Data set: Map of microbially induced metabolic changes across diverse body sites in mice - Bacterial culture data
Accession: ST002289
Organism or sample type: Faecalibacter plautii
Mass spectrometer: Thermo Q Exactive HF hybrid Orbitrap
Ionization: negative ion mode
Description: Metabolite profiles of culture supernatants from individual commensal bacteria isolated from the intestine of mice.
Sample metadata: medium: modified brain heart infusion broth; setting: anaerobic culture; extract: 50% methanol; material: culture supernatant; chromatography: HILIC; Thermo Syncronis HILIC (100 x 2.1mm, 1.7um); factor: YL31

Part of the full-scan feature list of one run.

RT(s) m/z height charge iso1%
222 340.981 3.4e4 - -
222 325.125 2.1e4 - -
222 279.012 2.0e4 - -
222 155.082 2.0e4 - -
222 89.031 1.8e4 - -
222 436.131 1.7e4 - -
222 388.125 1.6e4 - -
222 188.981 1.5e4 - -
222 221.053 1.5e4 - -
222 248.923 1.3e4 - -
222 173.007 1.0e5 - -
222 325.040 9.8e4 1 9
222 236.092 9.2e4 1 14
222 303.058 8.8e4 1 18
222 108.020 7.2e4 - -
222 219.013 6.6e4 - -
222 341.014 1.8e4 - -
222 231.043 1.4e4 - -
222 343.022 1.2e4 - -
222 158.904 1.2e4 - -
222 248.956 1.2e4 - -
222 196.072 1.1e4 - -
222 235.048 1.0e4 - -
223 208.984 3.3e4 - -
224 150.991 7.1e4 - -
224 155.034 5.0e4 - -
224 318.937 2.3e4 - -
224 187.002 1.4e4 - -
224 398.101 1.3e4 - -
224 210.981 1.3e4 - -
224 88.988 1.1e4 - -
224 151.060 9.0e4 - -
224 306.093 3.7e4 - -
224 237.045 1.8e4 - -
224 245.092 1.7e4 - -
224 151.947 1.5e4 - -
224 412.052 1.3e4 - -
224 314.055 1.3e4 - -
224 410.051 1.1e4 - -
225 222.810 3.2e4 - -
225 151.014 1.5e4 - -
225 119.036 1.9e4 - -
226 116.035 7.5e4 - -
226 151.060 6.3e4 - -
226 59.013 1.3e4 - -
226 151.010 1.1e4 - -
226 255.821 1.0e4 - -
227 159.899 2.5e4 - -
227 89.030 2.1e4 - -
227 89.017 1.8e4 - -
227 216.087 1.6e4 - -
227 143.034 8.3e4 - -
227 157.013 1.7e4 - -
227 89.019 1.7e4 - -
227 367.149 1.2e4 - -
228 270.941 2.8e4 - -
228 231.076 1.9e4 - -
229 223.081 5.4e4 - -
229 313.113 3.2e4 - -
229 267.856 2.7e4 - -
229 308.097 1.9e4 - -
229 285.054 1.6e4 - -
229 259.058 1.3e4 - -
229 89.019 1.3e4 - -
229 225.914 1.1e4 - -
229 617.226 2.1e4 - -
229 227.959 1.4e4 - -
229 89.031 1.3e4 - -
230 93.009 7.4e4 - -
230 215.103 4.7e4 - -
230 113.024 4.6e4 - -
230 89.008 3.6e4 - -
230 300.039 1.6e4 - -
230 147.029 1.5e4 - -
230 70.030 1.5e4 - -
231 93.045 8.9e4 - -
231 230.066 3.1e4 - -
231 266.826 2.7e4 - -
231 309.173 1.7e4 - -
231 272.871 1.6e4 - -
231 89.017 1.5e4 - -
232 131.034 2.3e4 - -
232 227.959 1.6e4 - -
232 74.962 1.2e4 - -
232 274.868 1.2e4 - -
232 137.966 1.1e4 - -
233 159.077 8.9e4 - -
233 226.829 2.2e4 - -
233 229.047 2.0e4 - -
233 185.949 1.9e4 - -
233 312.192 4.9e4 - -
233 299.033 2.2e4 - -
233 249.062 1.6e4 - -
234 222.810 6.7e4 - -
234 325.118 2.7e4 - -
234 193.071 1.2e4 - -
235 256.093 4.7e4 - -
235 283.102 3.8e4 - -
235 290.862 2.8e4 - -
235 156.066 2.6e4 - -
235 297.065 2.4e4 - -
235 300.119 2.2e4 - -
235 182.874 4.8e4 - -
235 159.896 4.1e4 - -
235 293.178 3.6e4 - -
235 169.989 3.1e4 - -
235 196.097 2.8e4 - -
235 239.827 2.3e4 - -
235 313.868 2.3e4 - -
235 214.934 2.3e4 - -
235 121.913 1.7e4 - -
235 208.851 1.5e4 - -
235 97.968 1.4e4 - -
235 200.880 1.3e4 - -
235 246.064 1.2e4 - -
235 251.851 1.2e4 - -
235 201.876 1.0e4 - -
236 206.854 6.1e4 - -
236 229.860 5.2e4 - -
236 155.906 5.2e4 - -
236 245.817 3.6e4 - -
236 262.833 3.5e4 - -
236 259.900 2.9e4 - -
236 285.839 2.9e4 - -
236 201.926 2.8e4 - -
236 268.821 2.7e4 - -
236 203.905 2.6e4 - -
236 185.844 2.5e4 - -
236 274.857 2.3e4 - -
236 343.081 1.7e4 - -
236 286.092 1.6e4 - -
236 183.885 1.4e4 - -
236 229.118 1.4e4 - -
236 89.031 1.3e4 - -
236 271.901 1.2e4 - -
236 58.975 1.2e4 - -
236 258.924 1.2e4 - -
236 272.997 1.0e4 - -
237 249.807 3.8e4 - -
237 183.847 3.8e4 - -
237 291.957 2.7e4 - -
237 260.020 2.4e4 - -
237 236.894 2.3e4 - -
237 344.065 1.4e4 - -
237 114.056 8.9e4 - -
237 184.072 4.2e4 - -
237 276.053 3.8e4 - -
237 304.046 2.1e4 - -
237 179.879 1.8e4 - -
237 277.103 1.5e4 - -
237 249.991 1.2e4 - -
237 245.815 1.2e4 - -
237 372.095 1.0e4 - -
238 113.035 4.7e4 - -
238 216.087 3.6e4 - -
239 61.988 8.4e4 - -
239 265.147 7.5e4 1 12
239 157.871 3.1e4 - -
239 143.046 2.6e4 - -
239 316.897 2.5e4 - -
239 238.032 2.2e4 - -
239 158.045 1.8e4 - -
239 318.894 1.6e4 - -
239 354.871 1.6e4 - -
239 352.873 1.4e4 - -
239 264.087 1.3e4 - -
239 89.030 1.3e4 - -
240 187.072 5.8e4 1 9
240 278.980 2.0e4 - -
240 453.270 1.1e4 - -
240 89.008 7.9e4 - -
240 146.045 4.6e4 - -
241 116.920 1.1e5 - -
241 89.040 7.8e4 - -
241 201.801 6.7e4 - -
241 146.982 5.4e4 - -
241 292.081 3.8e4 - -
241 184.061 2.7e4 - -
241 247.108 2.2e4 - -
241 226.801 2.0e4 - -
241 148.979 1.5e4 - -
241 285.063 1.5e4 - -
241 158.014 1.4e4 - -
241 477.102 1.4e4 - -
241 125.873 1.0e4 - -
242 224.802 7.4e4 - -
242 318.736 5.8e4 - -
242 232.974 4.7e4 - -
242 83.025 4.1e4 - -
242 339.118 3.4e4 - -
242 145.931 2.3e4 - -
242 157.050 2.1e4 - -
242 310.095 1.7e4 - -
242 244.849 1.7e4 - -
242 226.799 1.3e4 - -
242 132.867 4.0e4 - -
242 178.920 2.5e4 - -
242 213.888 2.5e4 - -
242 134.864 2.2e4 - -
242 248.059 2.0e4 - -
